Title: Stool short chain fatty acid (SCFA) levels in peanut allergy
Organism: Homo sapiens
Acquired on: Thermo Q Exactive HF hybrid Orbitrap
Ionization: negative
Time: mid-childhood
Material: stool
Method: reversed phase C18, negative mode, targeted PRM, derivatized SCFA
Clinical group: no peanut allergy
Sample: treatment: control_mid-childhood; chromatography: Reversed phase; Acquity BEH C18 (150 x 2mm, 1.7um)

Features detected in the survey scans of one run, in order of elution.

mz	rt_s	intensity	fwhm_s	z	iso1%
240.903	369	4.4e3	6	-	-
168.980	369	3.8e3	7	-	-
196.946	369	1.5e4	13	-	-
467.140	369	1.1e4	3	-	-
389.124	369	4.7e3	2	-	-
242.875	369	4.3e3	2	-	-
388.891	370	5.5e3	4	-	-
421.135	370	4.9e3	2	-	-
226.900	370	3.7e3	5	-	-
392.847	370	3.6e3	6	-	-
268.008	370	1.5e4	4	-	-
157.871	370	8.0e3	2	-	-
239.129	370	3.7e3	10	-	-
304.918	370	7.4e3	22	-	-
231.871	370	4.3e3	4	-	-
309.148	370	4.8e3	2	-	-
327.859	371	4.3e3	11	-	-
155.017	371	3.7e3	2	-	-
201.076	371	3.6e3	2	-	-
355.894	371	5.1e3	62	-	-
214.107	371	4.3e3	23	-	-
159.886	371	4.2e3	26	-	-
222.983	371	4.2e3	12	-	-
354.896	371	5.2e3	7	-	-
267.046	371	3.6e3	4	-	-
167.836	372	1.1e4	59	-	-
191.930	372	4.4e3	8	-	-
171.019	372	3.7e3	3	-	-
411.855	372	6.1e3	41	-	-
268.907	372	4.0e3	5	-	-
248.891	372	3.7e3	3	-	-
419.013	372	2.5e4	3	1	17
193.926	372	4.5e3	26	-	-
389.102	372	4.1e3	1	-	-
412.098	373	1.0e4	3	-	-
423.008	373	5.3e3	2	-	-
435.107	373	4.9e3	2	-	-
350.859	373	6.8e3	54	-	-
341.906	373	4.4e3	3	-	-
200.129	373	4.0e3	10	-	-
241.102	373	7.9e3	3	-	-
206.057	373	7.4e3	4	-	-
194.946	373	4.4e3	14	-	-
294.915	373	6.4e3	63	-	-
191.931	373	5.6e3	5	-	-
276.922	373	4.2e3	3	-	-
193.932	374	5.1e3	62	-	-
172.982	374	4.4e3	6	-	-
194.988	374	4.1e3	2	-	-
235.991	374	1.0e4	7	-	-
238.083	374	6.4e3	3	-	-
333.084	374	5.8e3	4	-	-
387.115	374	4.1e3	7	-	-
219.931	374	3.8e3	5	-	-
469.913	375	3.9e3	9	-	-
180.923	375	5.4e3	4	-	-
390.902	375	4.3e3	23	-	-
268.094	375	3.9e3	2	-	-
259.014	375	3.8e3	3	-	-
320.064	376	1.1e4	3	-	-
235.863	376	8.2e3	3	-	-
357.954	376	6.9e3	4	-	-
261.134	376	6.2e3	25	-	-
284.925	376	4.3e3	10	-	-
356.888	376	4.3e3	30	-	-
196.894	376	4.3e3	6	-	-
187.873	376	3.8e3	3	-	-
325.056	376	1.2e4	3	-	-
354.967	376	6.1e3	3	-	-
356.965	376	5.5e3	2	-	-
207.918	376	5.1e3	3	-	-
267.887	376	5.0e3	61	-	-
336.891	376	4.6e3	3	-	-
453.855	376	3.9e3	3	-	-
180.930	376	6.4e3	4	-	-
213.982	376	5.0e3	42	-	-
267.046	376	5.0e3	13	-	-
265.851	376	7.7e3	63	-	-
395.961	376	3.7e3	11	-	-
196.946	377	1.5e4	12	-	-
263.150	377	8.4e3	40	-	-
226.900	377	4.0e3	6	-	-
264.909	377	3.7e3	5	-	-
160.915	377	6.1e3	26	-	-
172.936	377	4.6e3	20	-	-
294.985	377	4.0e3	6	-	-
172.982	377	3.8e3	3	-	-
181.016	377	5.6e3	7	-	-
342.948	377	3.9e3	7	-	-
171.102	377	3.8e3	15	-	-
366.178	377	7.4e3	3	-	-
314.851	377	5.1e3	52	-	-
231.871	377	4.2e3	5	-	-
189.888	377	3.6e3	6	-	-
267.848	378	5.1e3	63	-	-
191.929	378	4.7e3	20	-	-
309.084	378	4.7e3	2	-	-
319.888	378	4.6e3	3	-	-
321.912	378	4.1e3	5	-	-
237.907	378	4.7e3	8	-	-
204.966	378	3.8e3	3	-	-
348.084	379	1.3e4	3	-	-
336.168	379	6.0e3	3	-	-
322.152	379	1.3e4	3	-	-
174.914	379	7.7e3	3	-	-
416.071	379	6.3e3	3	-	-
302.078	379	2.2e4	3	-	-
235.861	379	9.4e3	3	-	-
370.066	379	4.1e3	1	-	-
180.812	379	4.1e3	9	-	-
199.043	379	4.0e3	2	-	-
201.076	379	3.6e3	5	-	-
291.110	380	1.4e4	5	-	-
408.122	380	6.8e3	2	-	-
347.137	380	1.5e4	3	-	-
381.032	380	8.9e3	3	-	-
322.115	380	4.7e3	2	-	-
412.098	380	1.4e4	3	-	-
344.110	380	2.6e4	3	1	15
320.118	380	1.3e4	3	-	-
352.129	380	1.0e4	3	-	-
174.996	380	7.8e3	3	-	-
383.030	380	7.2e3	2	-	-
206.057	380	6.8e3	4	-	-
163.897	380	6.4e3	60	-	-
385.967	380	6.2e3	3	-	-
191.931	380	5.2e3	25	-	-
350.074	381	1.2e4	2	-	-
382.193	381	9.9e3	2	-	-
323.055	381	6.5e3	2	-	-
355.066	381	5.9e3	3	-	-
180.923	381	5.7e3	3	-	-
298.105	381	4.6e3	3	-	-
283.135	381	4.4e3	2	-	-
235.991	381	9.6e3	3	-	-
369.861	381	5.4e3	33	-	-
438.874	381	4.7e3	32	-	-
383.969	381	7.8e3	3	-	-
374.147	381	4.9e3	4	-	-
180.813	381	4.0e3	2	-	-
295.882	381	5.0e3	18	-	-
243.956	381	3.9e3	10	-	-
226.900	381	3.9e3	3	-	-
393.103	382	1.1e4	3	-	-
187.941	382	8.1e3	67	-	-
362.184	382	7.9e3	2	-	-
303.932	382	3.6e3	13	-	-
393.850	382	4.1e3	22	-	-
328.895	382	3.8e3	7	-	-
279.110	382	1.3e4	3	-	-
396.066	382	4.3e3	2	-	-
314.874	382	4.2e3	10	-	-
172.982	382	3.8e3	9	-	-
282.073	383	1.7e4	3	-	-
235.863	383	9.0e3	4	-	-
305.918	383	6.2e3	62	-	-
248.892	383	4.0e3	3	-	-
354.896	383	3.7e3	8	-	-
316.875	383	4.3e3	25	-	-
240.903	383	4.2e3	35	-	-
186.887	383	3.8e3	30	-	-
196.921	384	8.2e3	64	-	-
337.116	384	5.0e3	2	-	-
283.929	384	5.0e3	3	-	-
244.154	384	3.8e3	3	-	-
315.864	384	3.8e3	5	-	-
235.990	385	9.7e3	9	-	-
174.996	385	7.6e3	9	-	-
181.016	385	5.8e3	12	-	-
207.984	385	5.3e3	36	-	-
249.030	385	4.3e3	18	-	-
387.115	385	3.8e3	4	-	-
171.831	385	5.1e3	5	-	-
213.022	385	3.8e3	2	-	-
154.973	386	1.1e4	59	-	-
385.868	386	4.1e3	8	-	-
189.888	386	4.0e3	6	-	-
194.988	386	3.6e3	8	-	-
180.930	386	4.7e3	3	-	-
199.097	387	7.9e3	51	-	-
287.089	387	3.7e3	4	-	-
280.920	387	5.0e3	7	-	-
252.026	387	4.1e3	4	-	-
231.087	387	3.9e3	6	-	-
209.833	387	3.8e3	6	-	-
327.859	387	4.2e3	15	-	-
214.107	387	3.8e3	2	-	-
166.926	388	9.1e3	44	-	-
331.082	388	5.9e3	2	-	-
198.966	388	4.9e3	20	-	-
354.896	388	4.0e3	13	-	-
237.907	388	4.2e3	32	-	-
276.922	388	4.1e3	15	-	-
258.038	388	3.8e3	2	-	-
389.892	388	4.6e3	31	-	-
227.038	388	3.9e3	11	-	-
285.080	388	1.0e4	19	-	-
292.058	389	1.1e4	3	-	-
207.051	389	4.6e3	52	-	-
334.881	389	4.1e3	29	-	-
